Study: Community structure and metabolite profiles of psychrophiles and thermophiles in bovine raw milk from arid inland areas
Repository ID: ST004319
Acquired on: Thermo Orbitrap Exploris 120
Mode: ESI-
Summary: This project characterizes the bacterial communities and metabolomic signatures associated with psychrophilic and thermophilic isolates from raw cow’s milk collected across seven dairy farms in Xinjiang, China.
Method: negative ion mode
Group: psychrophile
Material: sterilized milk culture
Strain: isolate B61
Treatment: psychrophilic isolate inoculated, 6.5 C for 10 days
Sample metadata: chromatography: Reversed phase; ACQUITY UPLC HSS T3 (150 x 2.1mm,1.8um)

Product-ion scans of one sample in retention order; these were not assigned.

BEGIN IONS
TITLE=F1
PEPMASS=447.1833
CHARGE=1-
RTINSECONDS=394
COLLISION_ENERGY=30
63.961 5
76.904 5
146.863 4
269.034 84
270.036 6
362.153 12
363.152 5
393.196 100
394.201 6
430.227 6
END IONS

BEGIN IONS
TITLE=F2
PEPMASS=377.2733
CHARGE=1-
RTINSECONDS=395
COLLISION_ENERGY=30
75.089 68
79.561 100
113.811 90
165.258 77
209.279 77
253.694 87
262.278 78
END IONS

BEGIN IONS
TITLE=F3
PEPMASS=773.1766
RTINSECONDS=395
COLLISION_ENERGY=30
89.025 5
101.025 3
116.929 6
119.035 3
152.996 4
168.044 5
178.884 4
196.895 3
281.249 100
282.254 6
283.264 14
309.281 6
427.076 4
447.083 7
467.090 3
487.098 8
507.103 6
527.107 4
546.491 7
564.504 5
567.121 5
587.125 5
640.997 6
END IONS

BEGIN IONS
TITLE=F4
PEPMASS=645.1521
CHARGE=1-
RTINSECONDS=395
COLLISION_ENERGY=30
72.051 16
199.171 60
242.740 21
255.233 21
419.095 21
479.110 29
511.169 30
512.172 63
513.170 49
587.145 25
592.828 17
627.523 100
END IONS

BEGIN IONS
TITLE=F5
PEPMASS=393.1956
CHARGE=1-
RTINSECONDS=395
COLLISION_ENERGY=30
335.116 1
375.187 1
393.196 100
END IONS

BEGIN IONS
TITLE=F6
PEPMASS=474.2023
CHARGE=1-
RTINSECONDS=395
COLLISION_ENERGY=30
61.988 100
341.075 8
342.077 6
383.127 3
384.125 4
431.195 3
455.165 3
END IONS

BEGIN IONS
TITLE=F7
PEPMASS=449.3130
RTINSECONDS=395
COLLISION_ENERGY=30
159.913 12
270.030 12
271.032 26
373.181 13
393.198 100
395.198 55
414.192 16
END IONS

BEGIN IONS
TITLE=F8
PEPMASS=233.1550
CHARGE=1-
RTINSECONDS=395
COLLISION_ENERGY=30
95.962 3
233.155 100
END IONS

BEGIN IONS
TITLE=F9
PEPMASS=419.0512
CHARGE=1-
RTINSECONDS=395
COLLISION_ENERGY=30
135.188 14
161.759 15
321.630 16
329.001 17
419.050 100
END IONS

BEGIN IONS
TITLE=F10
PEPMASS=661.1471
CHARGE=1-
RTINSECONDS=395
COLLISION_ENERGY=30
119.878 11
131.999 9
175.041 31
241.218 23
253.219 12
255.236 21
368.766 10
495.099 11
511.169 100
529.179 22
569.423 30
587.433 75
END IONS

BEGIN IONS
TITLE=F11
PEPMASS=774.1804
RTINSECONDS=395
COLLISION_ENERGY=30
152.996 5
196.895 4
281.249 100
282.253 20
283.263 4
511.167 4
641.993 4
END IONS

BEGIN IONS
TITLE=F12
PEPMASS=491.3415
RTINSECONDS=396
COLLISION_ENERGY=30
433.264 100
434.267 12
END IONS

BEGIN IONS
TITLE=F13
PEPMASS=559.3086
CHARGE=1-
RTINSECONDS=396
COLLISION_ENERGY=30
76.083 52
122.862 53
149.082 53
290.704 58
350.064 54
360.892 48
372.033 56
391.236 100
545.216 55
END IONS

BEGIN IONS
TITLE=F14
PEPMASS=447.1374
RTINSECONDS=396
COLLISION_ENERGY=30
76.061 6
140.984 5
154.986 5
268.706 7
269.034 100
270.038 7
362.157 16
382.650 6
393.196 82
394.201 9
430.216 7
END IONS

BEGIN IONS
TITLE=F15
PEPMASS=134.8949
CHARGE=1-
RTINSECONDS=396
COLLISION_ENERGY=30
134.868 3
134.895 100
134.922 1
134.940 1
END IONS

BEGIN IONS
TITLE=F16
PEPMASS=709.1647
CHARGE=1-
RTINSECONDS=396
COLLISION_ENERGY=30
116.929 36
198.173 29
221.144 31
261.079 35
274.882 68
388.970 81
403.076 83
423.083 61
443.088 59
463.095 46
483.109 43
523.115 70
541.255 100
583.304 93
651.338 41
END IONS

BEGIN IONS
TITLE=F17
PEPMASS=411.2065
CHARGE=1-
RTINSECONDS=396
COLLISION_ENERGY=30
100.119 8
158.968 9
324.163 9
392.237 85
393.188 100
394.198 18
END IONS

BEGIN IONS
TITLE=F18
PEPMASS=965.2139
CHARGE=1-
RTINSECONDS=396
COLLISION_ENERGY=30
116.929 11
459.063 9
479.070 14
499.074 22
517.091 5
519.083 33
539.087 41
540.097 7
559.096 55
560.102 9
579.103 64
580.108 9
599.109 90
600.112 11
619.114 100
620.114 13
639.121 89
640.125 12
659.127 77
660.131 9
679.133 62
680.138 8
699.141 42
700.143 7
719.149 50
739.154 37
740.161 6
759.158 18
END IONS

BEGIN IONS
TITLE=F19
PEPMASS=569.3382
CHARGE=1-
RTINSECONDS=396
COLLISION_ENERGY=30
391.235 100
392.238 11
505.323 4
523.332 5
END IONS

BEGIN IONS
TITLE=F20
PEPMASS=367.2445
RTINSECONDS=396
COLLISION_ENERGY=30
56.659 89
350.645 100
END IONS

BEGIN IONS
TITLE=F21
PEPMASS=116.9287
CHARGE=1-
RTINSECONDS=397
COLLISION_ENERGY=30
99.926 2
116.929 100
END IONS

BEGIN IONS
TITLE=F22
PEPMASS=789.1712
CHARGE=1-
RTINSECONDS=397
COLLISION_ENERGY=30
101.989 29
115.053 24
116.929 100
152.997 58
251.093 31
253.219 35
279.234 32
281.250 69
283.265 97
431.198 36
583.114 32
END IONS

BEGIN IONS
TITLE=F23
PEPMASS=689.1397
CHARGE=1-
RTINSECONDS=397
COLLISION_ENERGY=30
152.996 4
241.219 6
253.218 7
255.234 5
267.232 4
388.904 5
388.968 100
389.969 13
503.055 29
504.055 5
END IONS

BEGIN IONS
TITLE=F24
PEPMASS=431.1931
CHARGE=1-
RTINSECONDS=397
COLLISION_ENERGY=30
60.081 4
95.997 5
162.916 17
173.203 5
177.904 8
178.911 21
341.079 6
413.186 16
431.194 100
END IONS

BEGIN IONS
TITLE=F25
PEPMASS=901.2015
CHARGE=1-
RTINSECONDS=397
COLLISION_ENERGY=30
112.986 6
114.934 11
116.929 27
415.052 7
435.067 10
455.067 22
473.076 7
475.075 32
495.082 36
511.164 7
515.088 51
535.095 66
536.099 8
555.101 86
556.103 9
575.109 90
576.114 12
595.114 100
596.119 12
615.121 85
616.125 6
635.126 62
655.132 49
675.141 53
676.142 7
695.148 30
715.153 10
750.452 8
END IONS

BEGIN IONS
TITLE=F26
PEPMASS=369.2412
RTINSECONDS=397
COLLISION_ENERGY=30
62.046 46
76.889 49
168.989 79
209.070 65
323.153 100
323.333 83
END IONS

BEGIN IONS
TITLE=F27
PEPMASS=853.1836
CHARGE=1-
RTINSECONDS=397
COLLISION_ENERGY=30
116.928 86
303.235 70
343.718 75
547.090 89
558.834 81
567.105 98
604.324 65
627.116 100
647.842 79
END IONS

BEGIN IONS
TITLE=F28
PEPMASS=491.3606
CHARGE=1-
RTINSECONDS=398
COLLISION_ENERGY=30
433.264 100
434.266 12
END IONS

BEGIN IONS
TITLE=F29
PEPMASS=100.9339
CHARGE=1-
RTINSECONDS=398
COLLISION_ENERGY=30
73.030 2
78.882 1
100.934 100
END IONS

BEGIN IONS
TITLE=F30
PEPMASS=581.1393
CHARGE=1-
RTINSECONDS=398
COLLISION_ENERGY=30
64.335 86
65.235 78
71.142 76
71.487 74
89.178 83
113.143 87
357.422 100
578.697 86
END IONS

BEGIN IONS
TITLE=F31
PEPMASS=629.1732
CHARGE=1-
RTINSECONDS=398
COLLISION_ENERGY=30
461.099 100
462.100 20
575.185 8
583.299 54
584.300 7
END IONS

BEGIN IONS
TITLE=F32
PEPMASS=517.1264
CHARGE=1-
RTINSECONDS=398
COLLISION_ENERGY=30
178.936 38
229.184 41
259.026 34
383.119 48
384.122 100
385.118 84
470.218 57
END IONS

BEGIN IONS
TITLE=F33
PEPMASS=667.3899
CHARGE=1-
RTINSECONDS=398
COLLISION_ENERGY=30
96.961 1
241.003 1
369.337 1
388.970 1
667.390 100
END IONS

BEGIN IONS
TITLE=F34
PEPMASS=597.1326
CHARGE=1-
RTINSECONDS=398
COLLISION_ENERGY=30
118.926 49
186.052 43
419.271 85
464.273 100
512.809 39
551.309 100
END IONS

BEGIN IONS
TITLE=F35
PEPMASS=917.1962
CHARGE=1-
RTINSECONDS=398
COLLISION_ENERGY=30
116.929 100
290.870 32
350.388 30
445.050 29
631.120 37
END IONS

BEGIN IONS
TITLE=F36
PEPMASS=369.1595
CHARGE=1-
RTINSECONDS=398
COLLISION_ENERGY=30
168.990 100
185.223 25
212.235 24
312.050 24
323.154 71
323.334 99
END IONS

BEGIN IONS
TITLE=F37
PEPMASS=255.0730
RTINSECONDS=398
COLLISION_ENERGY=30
69.070 76
131.839 100
END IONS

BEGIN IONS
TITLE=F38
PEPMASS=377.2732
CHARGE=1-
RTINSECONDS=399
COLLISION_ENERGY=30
62.581 93
85.801 90
108.740 95
109.841 93
145.288 88
202.385 100
351.800 97
END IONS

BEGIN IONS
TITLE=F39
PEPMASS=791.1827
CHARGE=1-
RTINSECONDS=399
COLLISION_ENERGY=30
89.025 30
116.929 100
255.234 96
273.193 34
281.250 98
282.252 36
641.001 44
735.528 37
END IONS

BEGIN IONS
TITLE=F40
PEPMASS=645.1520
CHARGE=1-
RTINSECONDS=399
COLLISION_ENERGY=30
78.954 3
78.959 6
96.961 6
116.929 4
152.996 7
239.204 3
241.219 4
255.234 19
319.056 5
339.062 11
359.068 14
379.077 11
391.231 4
399.081 27
400.082 3
419.091 19
439.098 6
459.104 8
466.274 6
479.110 14
508.323 4
511.167 24
512.171 57
513.168 36
626.259 3
627.254 5
627.522 100
END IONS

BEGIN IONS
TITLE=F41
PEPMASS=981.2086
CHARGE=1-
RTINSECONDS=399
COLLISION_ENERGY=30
137.965 92
235.871 80
280.238 86
792.581 100
END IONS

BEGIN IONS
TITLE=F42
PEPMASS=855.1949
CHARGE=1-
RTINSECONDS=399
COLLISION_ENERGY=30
168.043 28
178.886 16
196.895 27
283.265 41
303.233 100
437.653 12
509.088 12
549.103 11
589.117 11
795.639 89
END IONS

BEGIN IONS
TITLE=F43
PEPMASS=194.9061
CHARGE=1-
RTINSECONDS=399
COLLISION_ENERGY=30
48.542 6
71.200 6
117.170 7
118.002 6
176.896 46
194.906 100
END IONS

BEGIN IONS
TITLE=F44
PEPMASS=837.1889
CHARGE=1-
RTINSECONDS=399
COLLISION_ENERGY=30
116.929 29
168.043 15
241.012 23
269.250 13
281.249 13
282.253 13
283.263 41
284.268 12
411.062 15
431.067 29
451.074 40
471.084 59
491.087 69
511.096 97
512.100 12
531.103 100
532.106 13
551.107 89
571.115 84
591.122 60
611.127 86
631.134 77
651.141 22
722.243 14
723.241 14
785.652 21
786.661 39
787.655 13
END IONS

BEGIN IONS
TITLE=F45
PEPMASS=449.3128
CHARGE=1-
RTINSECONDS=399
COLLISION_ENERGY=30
148.959 100
271.034 91
283.277 97
347.974 84
402.482 85
END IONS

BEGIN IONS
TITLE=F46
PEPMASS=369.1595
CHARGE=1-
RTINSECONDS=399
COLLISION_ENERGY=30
89.043 29
149.011 46
188.941 17
223.030 100
END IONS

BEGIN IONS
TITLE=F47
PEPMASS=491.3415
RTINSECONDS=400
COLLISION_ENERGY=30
433.264 100
434.266 12
END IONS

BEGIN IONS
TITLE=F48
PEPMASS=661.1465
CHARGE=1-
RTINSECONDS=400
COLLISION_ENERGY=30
175.040 33
241.218 20
255.234 17
354.739 12
511.168 100
512.167 14
529.181 22
569.419 20
587.432 70
END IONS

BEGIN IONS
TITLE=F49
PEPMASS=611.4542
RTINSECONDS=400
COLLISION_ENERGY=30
253.218 7
287.223 100
288.227 6
346.922 7
388.967 13
461.009 4
END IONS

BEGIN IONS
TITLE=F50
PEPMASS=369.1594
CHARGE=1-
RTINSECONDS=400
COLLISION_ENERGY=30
89.043 28
100.934 8
116.929 10
149.010 36
209.068 13
223.029 100
279.033 10
323.155 27
323.332 84
324.156 21
324.336 21
END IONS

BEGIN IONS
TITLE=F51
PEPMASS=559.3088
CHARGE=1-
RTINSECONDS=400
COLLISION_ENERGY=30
121.846 35
148.983 38
391.237 100
446.452 33
479.050 29
END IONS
